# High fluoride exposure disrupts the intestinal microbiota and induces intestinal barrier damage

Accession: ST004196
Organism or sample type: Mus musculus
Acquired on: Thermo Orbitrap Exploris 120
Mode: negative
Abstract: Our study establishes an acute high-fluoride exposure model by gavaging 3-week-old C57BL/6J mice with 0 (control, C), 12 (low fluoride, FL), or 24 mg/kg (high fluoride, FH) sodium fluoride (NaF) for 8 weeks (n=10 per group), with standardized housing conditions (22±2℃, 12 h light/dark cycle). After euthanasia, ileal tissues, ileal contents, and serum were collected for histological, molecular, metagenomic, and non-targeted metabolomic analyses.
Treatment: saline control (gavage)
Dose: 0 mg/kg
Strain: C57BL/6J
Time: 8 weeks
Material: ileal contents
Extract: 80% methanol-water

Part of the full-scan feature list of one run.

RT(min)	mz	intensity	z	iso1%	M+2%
0.61	88.0402	2.0e6	-	-	-
0.61	690.0106	1.8e6	-	-	-
0.61	468.0808	1.6e6	-	-	-
0.61	270.0760	1.5e6	-	-	-
0.61	423.1328	1.4e6	-	-	-
0.61	646.1140	1.4e6	-	-	-
0.61	315.0805	1.3e6	-	-	-
0.61	309.0159	1.3e6	-	-	-
0.61	360.1436	1.2e6	-	-	-
0.61	374.1594	1.1e6	-	-	-
0.61	307.1251	1.0e6	-	-	-
0.61	815.0253	9.4e5	-	-	-
0.61	456.0118	9.0e5	-	-	-
0.61	705.9843	8.0e5	-	-	-
0.61	684.0007	8.0e5	-	-	-
0.61	771.1275	7.2e5	-	-	-
0.61	670.0252	6.7e5	-	-	-
0.61	475.9585	6.5e5	-	-	-
0.61	218.0778	5.2e5	-	-	-
0.62	257.0444	2.7e6	-	-	-
0.62	131.0823	2.6e6	-	-	-
0.62	175.0720	2.2e6	-	-	-
0.62	205.0825	2.2e6	-	-	-
0.62	624.1316	2.2e6	1	17	21
0.62	793.0430	2.0e6	1	18	29
0.62	321.1408	1.3e6	-	-	-
0.62	749.1444	1.3e6	-	-	-
0.62	328.9619	1.1e6	-	-	-
0.62	125.0066	1.1e6	-	-	-
0.62	918.0580	9.6e5	-	-	-
0.62	571.1126	9.1e5	-	-	-
0.62	189.0513	9.1e5	-	-	-
0.62	662.0201	7.6e5	-	-	-
0.62	411.9916	7.5e5	-	-	-
0.62	115.0035	6.2e5	-	-	-
0.62	696.1265	6.2e5	-	-	-
0.62	874.1576	6.1e5	-	-	-
0.62	799.1605	5.8e5	-	-	-
0.62	330.9585	5.6e5	-	-	-
0.62	219.0619	5.4e5	-	-	-
